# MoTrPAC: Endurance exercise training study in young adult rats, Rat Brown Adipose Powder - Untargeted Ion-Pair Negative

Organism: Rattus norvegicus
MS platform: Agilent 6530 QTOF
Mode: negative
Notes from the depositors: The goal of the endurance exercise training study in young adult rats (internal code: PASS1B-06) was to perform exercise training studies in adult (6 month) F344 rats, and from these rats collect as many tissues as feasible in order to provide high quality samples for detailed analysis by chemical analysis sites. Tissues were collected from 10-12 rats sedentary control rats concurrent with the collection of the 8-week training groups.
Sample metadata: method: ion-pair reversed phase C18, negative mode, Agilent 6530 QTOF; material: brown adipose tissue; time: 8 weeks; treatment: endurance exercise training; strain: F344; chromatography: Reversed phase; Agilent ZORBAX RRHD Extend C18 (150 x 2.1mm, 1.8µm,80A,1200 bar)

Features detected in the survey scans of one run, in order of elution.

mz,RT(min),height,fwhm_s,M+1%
1046.692,16.01,3.0e3,5,67
560.333,16.01,2.7e3,14,-
848.548,16.01,2.6e3,15,-
576.337,16.01,2.3e3,10,-
820.517,16.01,2.1e3,14,57
523.327,16.03,7.7e3,6,30
611.526,16.03,6.7e3,4,42
878.627,16.03,4.7e3,5,51
752.333,16.03,4.3e3,13,37
578.366,16.03,3.8e3,8,43
494.311,16.05,4.2e3,6,-
475.344,16.05,3.9e3,6,43
293.249,16.05,3.6e3,5,-
1056.818,16.06,7.3e3,5,59
671.562,16.06,6.1e3,5,49
1029.687,16.06,3.0e3,6,61
630.387,16.06,3.0e3,7,-
615.458,16.08,1.2e4,6,35
419.240,16.08,1.2e4,8,27
618.433,16.08,6.1e3,5,38
811.677,16.08,4.8e3,5,67
945.577,16.08,4.0e3,6,58
948.551,16.08,2.8e3,7,68
942.603,16.08,2.5e3,6,76
414.359,16.08,2.4e3,7,-
398.176,16.08,2.2e3,6,-
506.420,16.08,2.1e3,6,-
422.214,16.10,1.2e4,7,22
437.144,16.10,7.8e3,7,25
425.188,16.10,4.9e3,7,-
1072.707,16.10,2.8e3,7,69
507.193,16.10,2.1e3,4,-
608.393,16.11,8.9e3,6,33
634.322,16.11,3.0e3,5,33
504.216,16.11,2.7e3,6,-
696.347,16.11,2.4e3,7,-
434.170,16.11,2.3e3,8,-
1051.518,16.13,2.5e3,15,46
559.472,16.15,8.8e3,4,41
464.315,16.15,4.9e3,6,-
889.590,16.18,5.7e3,8,65
732.457,16.18,2.2e3,6,49
1180.195,16.20,9.1e3,18,36
685.518,16.20,7.5e3,4,52
886.615,16.20,7.0e3,7,58
717.505,16.20,6.1e3,5,38
939.740,16.20,5.3e3,5,66
613.523,16.20,5.1e3,5,-
651.447,16.20,4.8e3,8,41
1096.221,16.20,4.4e3,16,45
530.233,16.20,4.1e3,7,-
614.525,16.20,3.6e3,4,-
663.540,16.20,3.0e3,4,-
720.481,16.20,2.7e3,5,51
1108.848,16.20,2.4e3,5,56
682.421,16.20,2.1e3,5,57
463.160,16.21,1.1e4,8,22
451.205,16.21,1.1e4,7,20
670.464,16.21,1.0e4,6,42
889.724,16.21,9.0e3,6,75
611.545,16.21,4.8e3,9,47
752.466,16.21,3.7e3,5,48
533.209,16.21,3.6e3,7,-
381.174,16.21,3.2e3,4,-
971.727,16.21,3.0e3,4,-
927.269,16.21,2.5e3,14,-
498.246,16.21,2.4e3,6,-
749.494,16.21,2.4e3,6,-
494.319,16.23,6.0e3,5,-
495.316,16.23,2.3e3,18,-
536.182,16.23,2.2e3,7,-
818.628,16.25,6.1e3,6,42
771.480,16.25,4.0e3,10,52
527.261,16.25,2.2e3,7,29
460.186,16.25,2.2e3,10,-
939.278,16.26,3.5e3,7,-
719.247,16.30,1.1e4,6,27
634.270,16.30,1.1e4,7,32
804.224,16.30,8.1e3,7,24
889.202,16.30,5.9e3,7,29
546.318,16.30,4.2e3,6,38
1059.157,16.30,3.7e3,7,33
1144.135,16.30,3.3e3,7,31
987.677,16.30,3.1e3,6,52
527.311,16.30,2.2e3,6,-
974.180,16.31,5.7e3,6,33
373.296,16.33,8.8e3,5,20
352.249,16.33,3.3e3,10,-
313.170,16.33,2.6e3,60,-
569.357,16.35,1.0e4,7,32
351.252,16.35,6.0e3,7,-
418.300,16.35,4.0e3,5,-
319.264,16.35,2.2e3,8,-
401.899,16.36,1.0e4,58,-
354.226,16.36,6.2e3,6,-
566.380,16.36,5.3e3,8,26
494.319,16.38,7.5e3,5,-
328.199,16.38,4.0e3,67,19
656.369,16.38,3.8e3,6,-
593.370,16.38,3.6e3,6,39
490.333,16.38,2.3e3,4,-
576.374,16.38,2.1e3,41,-
708.327,16.40,4.0e3,6,42
878.281,16.40,2.5e3,5,-
391.291,16.40,2.5e3,8,-
566.102,16.40,2.4e3,39,-
604.364,16.41,7.9e3,5,32
492.321,16.41,3.9e3,10,-
491.327,16.41,2.2e3,20,-
444.315,16.43,5.7e3,6,38
1024.255,16.43,3.9e3,9,36
443.249,16.43,3.7e3,6,46
1109.233,16.43,3.5e3,6,37
684.346,16.45,7.7e3,7,29
386.328,16.45,7.7e3,5,29
854.301,16.45,7.0e3,8,37
637.519,16.45,5.0e3,6,-
939.279,16.45,5.0e3,8,39
769.323,16.45,4.8e3,7,49
615.535,16.45,3.9e3,4,63
474.246,16.45,3.5e3,6,-
489.176,16.45,3.4e3,5,-
467.288,16.45,3.2e3,8,49
399.319,16.45,3.2e3,12,26
830.630,16.45,2.4e3,6,-
357.280,16.46,8.8e3,9,38
1194.209,16.46,2.5e3,7,40
396.147,16.48,4.4e3,50,-
651.079,16.48,2.8e3,34,-
495.140,16.48,2.1e3,40,-
580.340,16.50,8.1e3,5,38
1081.719,16.51,9.0e3,31,-
936.519,16.51,3.5e3,27,56
466.330,16.51,2.8e3,7,-
867.538,16.51,2.3e3,12,-
351.251,16.53,1.2e4,6,30
911.764,16.53,1.1e4,37,9
354.226,16.53,9.3e3,6,24
417.322,16.53,7.0e3,5,-
996.742,16.56,1.0e4,52,-
1166.696,16.56,7.9e3,31,-
410.162,16.56,2.9e3,60,-
772.514,16.58,5.1e3,16,49
445.368,16.58,4.1e3,6,-
877.556,16.58,3.8e3,31,-
493.328,16.58,3.6e3,7,-
746.498,16.58,2.5e3,13,-
980.434,16.58,2.2e3,7,69
748.486,16.60,3.8e3,10,42
826.305,16.60,2.4e3,10,-
848.562,16.61,5.6e3,11,-
568.399,16.61,5.4e3,7,46
459.334,16.61,5.2e3,7,-
1021.495,16.61,2.5e3,35,-
231.944,16.65,5.6e3,52,-
380.243,16.65,3.9e3,5,40
1038.018,16.65,3.1e3,31,-
572.313,16.65,3.0e3,9,53
377.268,16.66,3.7e3,6,-
481.124,16.66,2.6e3,36,-
481.303,16.66,2.2e3,7,-
407.297,16.68,3.1e3,4,-
496.304,16.68,2.1e3,13,-
737.529,16.70,2.4e3,33,-
868.064,16.71,2.9e3,38,32
818.521,16.71,2.6e3,16,-
736.057,16.73,2.3e3,37,-
316.921,16.74,5.3e3,61,-
462.325,16.74,2.2e3,6,-
875.543,16.76,2.3e3,29,-
766.562,16.78,8.0e3,38,-
415.323,16.78,2.9e3,8,-
312.172,16.79,7.2e3,103,-
544.281,16.79,5.5e3,32,40
494.298,16.79,4.9e3,22,-
590.393,16.79,2.1e3,16,45
976.247,16.83,1.1e4,7,43
1061.224,16.83,1.0e4,7,38
633.363,16.83,9.2e3,6,48
1103.725,16.83,5.4e3,5,83
848.560,16.83,4.9e3,7,-
1146.202,16.84,7.1e3,7,40
368.242,16.84,6.7e3,6,-
1125.706,16.84,3.8e3,5,58
820.553,16.84,2.9e3,33,-
602.364,16.84,2.3e3,13,-
365.267,16.86,6.8e3,6,32
580.382,16.86,5.1e3,10,28
575.373,16.86,4.5e3,66,-
443.339,16.86,4.2e3,6,41
951.896,16.86,3.5e3,6,96
885.607,16.86,2.2e3,10,-
369.301,16.88,2.4e3,6,-
508.330,16.89,5.1e3,5,-
62.988,16.89,2.5e3,19,-
736.524,16.91,4.2e3,33,-
413.327,16.91,3.8e3,15,-
741.646,16.91,3.8e3,27,64
698.363,16.91,3.6e3,8,38
141.017,16.91,3.1e3,36,-
